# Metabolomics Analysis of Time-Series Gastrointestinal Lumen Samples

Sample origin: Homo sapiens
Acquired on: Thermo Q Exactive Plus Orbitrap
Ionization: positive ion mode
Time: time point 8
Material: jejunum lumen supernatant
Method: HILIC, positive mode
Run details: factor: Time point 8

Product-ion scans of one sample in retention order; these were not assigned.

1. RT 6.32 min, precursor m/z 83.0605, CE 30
major [30-100%] at m/z 83.0606.
minor [0-5%] at m/z 56.0498.

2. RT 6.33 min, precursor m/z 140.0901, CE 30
major [30-100%] at m/z 140.0901.
moderate [5-30%] at m/z 97.0842, 96.0446.
minor [0-5%] at m/z 113.0791.

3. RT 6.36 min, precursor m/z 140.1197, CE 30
major [30-100%] at m/z 97.0843.
moderate [5-30%] at m/z 140.1157, 113.0792, 95.0686.

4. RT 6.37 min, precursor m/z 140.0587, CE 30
major [30-100%] at m/z 97.0843.
moderate [5-30%] at m/z 140.0570, 113.0792, 95.0687.

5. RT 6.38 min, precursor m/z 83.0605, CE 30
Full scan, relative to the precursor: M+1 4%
major [30-100%] at m/z 83.0606.
minor [0-5%] at m/z 56.0499.

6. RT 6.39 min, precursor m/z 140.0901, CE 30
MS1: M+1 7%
major [30-100%] at m/z 140.0901.
moderate [5-30%] at m/z 97.0842.
minor [0-5%] at m/z 113.0791.

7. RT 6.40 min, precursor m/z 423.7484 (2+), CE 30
major [30-100%] at m/z 233.1656, 120.0811, 86.0966.
moderate [5-30%] at m/z 715.3888, 699.4227, 586.3375, 473.2521, 455.2394, 344.2036, 308.1731, 261.1612, 251.1510, 234.1245, 195.0884, 166.0616, 132.1022, 121.0845, 110.0716.
minor [0-5%] at m/z 716.3945, 587.3358, 568.3265, 427.2456, 423.7495, 400.7469, 364.2355, 344.7038, 342.1570, 324.1459, 314.1590, 223.1562, 177.1021, 69.0700.

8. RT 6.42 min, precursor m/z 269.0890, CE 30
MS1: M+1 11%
major [30-100%] at m/z 137.0461.

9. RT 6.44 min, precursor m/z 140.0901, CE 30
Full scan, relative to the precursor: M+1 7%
major [30-100%] at m/z 140.0901.
moderate [5-30%] at m/z 97.0842.
minor [0-5%] at m/z 113.0792, 96.0446.

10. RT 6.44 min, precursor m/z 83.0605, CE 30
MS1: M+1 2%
major [30-100%] at m/z 83.0605.
minor [0-5%] at m/z 56.0499.

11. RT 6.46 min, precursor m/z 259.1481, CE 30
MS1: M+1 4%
major [30-100%] at m/z 204.2548, 125.1343.

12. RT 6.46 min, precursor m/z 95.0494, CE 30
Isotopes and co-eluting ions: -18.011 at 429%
major [30-100%] at m/z 95.0493.
moderate [5-30%] at m/z 67.0544.

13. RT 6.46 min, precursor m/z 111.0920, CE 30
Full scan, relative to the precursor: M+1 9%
major [30-100%] at m/z 111.0920.
moderate [5-30%] at m/z 70.0653.

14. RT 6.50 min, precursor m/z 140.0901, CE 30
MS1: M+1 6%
major [30-100%] at m/z 140.0901.
moderate [5-30%] at m/z 97.0842.
minor [0-5%] at m/z 113.0791, 96.0445.

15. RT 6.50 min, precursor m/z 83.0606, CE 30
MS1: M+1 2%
major [30-100%] at m/z 83.0606.
minor [0-5%] at m/z 56.0500.

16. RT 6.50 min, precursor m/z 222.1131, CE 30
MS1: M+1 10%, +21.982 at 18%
major [30-100%] at m/z 222.1131.
minor [0-5%] at m/z 152.0708.

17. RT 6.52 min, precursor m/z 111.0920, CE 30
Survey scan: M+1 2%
major [30-100%] at m/z 111.0920.
moderate [5-30%] at m/z 70.0653.

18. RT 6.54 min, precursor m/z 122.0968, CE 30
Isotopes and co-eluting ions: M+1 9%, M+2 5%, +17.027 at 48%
major [30-100%] at m/z 122.0968.
minor [0-5%] at m/z 79.0543.

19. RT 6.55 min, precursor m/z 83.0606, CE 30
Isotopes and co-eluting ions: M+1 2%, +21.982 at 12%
major [30-100%] at m/z 83.0606.
minor [0-5%] at m/z 56.0500.

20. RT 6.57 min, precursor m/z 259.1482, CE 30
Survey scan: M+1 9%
major [30-100%] at m/z 235.2973, 103.8989.

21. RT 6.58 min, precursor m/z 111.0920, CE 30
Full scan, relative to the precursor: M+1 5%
major [30-100%] at m/z 111.0919.
moderate [5-30%] at m/z 70.0653.

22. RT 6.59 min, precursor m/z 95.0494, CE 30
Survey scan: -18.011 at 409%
major [30-100%] at m/z 95.0493.
moderate [5-30%] at m/z 67.0547.

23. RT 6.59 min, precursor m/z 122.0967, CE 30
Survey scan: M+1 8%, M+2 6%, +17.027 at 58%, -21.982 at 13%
major [30-100%] at m/z 122.0968.
minor [0-5%] at m/z 79.0544.

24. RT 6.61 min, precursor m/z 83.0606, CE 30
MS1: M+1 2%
major [30-100%] at m/z 83.0606.
minor [0-5%] at m/z 56.0499.

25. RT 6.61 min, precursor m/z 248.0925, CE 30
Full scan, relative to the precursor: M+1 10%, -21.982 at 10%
major [30-100%] at m/z 248.0924.
moderate [5-30%] at m/z 158.0968.
minor [0-5%] at m/z 186.0919, 92.0496, 62.0204.

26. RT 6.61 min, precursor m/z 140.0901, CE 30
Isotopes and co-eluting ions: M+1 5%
major [30-100%] at m/z 140.0901.
moderate [5-30%] at m/z 97.0842.
minor [0-5%] at m/z 96.0444.

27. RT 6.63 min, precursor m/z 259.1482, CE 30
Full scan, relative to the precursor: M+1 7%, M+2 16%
major [30-100%] at m/z 216.6768, 171.5973, 141.4370, 126.0665.

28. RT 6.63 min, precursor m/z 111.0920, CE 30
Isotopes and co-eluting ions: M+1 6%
major [30-100%] at m/z 111.0920.
moderate [5-30%] at m/z 70.0653.

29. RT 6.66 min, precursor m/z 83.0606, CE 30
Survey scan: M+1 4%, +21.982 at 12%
major [30-100%] at m/z 83.0605.
minor [0-5%] at m/z 56.0498.

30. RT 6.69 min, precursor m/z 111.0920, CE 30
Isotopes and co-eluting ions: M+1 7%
major [30-100%] at m/z 111.0919.
moderate [5-30%] at m/z 70.0653.

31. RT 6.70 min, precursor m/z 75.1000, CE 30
major [30-100%] at m/z 75.0999.
minor [0-5%] at m/z 61.7983, 50.8558.

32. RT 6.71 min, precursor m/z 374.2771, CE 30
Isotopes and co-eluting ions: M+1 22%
major [30-100%] at m/z 59.0607.
minor [0-5%] at m/z 304.1783.

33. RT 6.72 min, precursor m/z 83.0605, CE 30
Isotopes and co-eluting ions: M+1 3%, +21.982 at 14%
major [30-100%] at m/z 83.0605.
minor [0-5%] at m/z 56.0498.

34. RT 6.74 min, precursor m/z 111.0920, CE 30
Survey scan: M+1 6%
major [30-100%] at m/z 111.0920.
moderate [5-30%] at m/z 70.0654.

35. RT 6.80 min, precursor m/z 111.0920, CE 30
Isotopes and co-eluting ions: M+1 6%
major [30-100%] at m/z 111.0920.
moderate [5-30%] at m/z 70.0654.

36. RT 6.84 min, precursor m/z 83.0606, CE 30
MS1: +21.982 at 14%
major [30-100%] at m/z 83.0606.
minor [0-5%] at m/z 56.0499.

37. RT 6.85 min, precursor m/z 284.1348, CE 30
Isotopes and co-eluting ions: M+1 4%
major [30-100%] at m/z 198.0234, 198.0055, 152.0708.

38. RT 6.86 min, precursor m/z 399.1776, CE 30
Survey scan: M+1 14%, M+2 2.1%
major [30-100%] at m/z 162.0554.

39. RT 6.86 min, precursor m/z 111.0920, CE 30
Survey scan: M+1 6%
major [30-100%] at m/z 111.0920.
moderate [5-30%] at m/z 70.0654.

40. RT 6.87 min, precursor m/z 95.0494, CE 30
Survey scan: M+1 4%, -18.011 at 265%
major [30-100%] at m/z 95.0495.
moderate [5-30%] at m/z 53.0387.
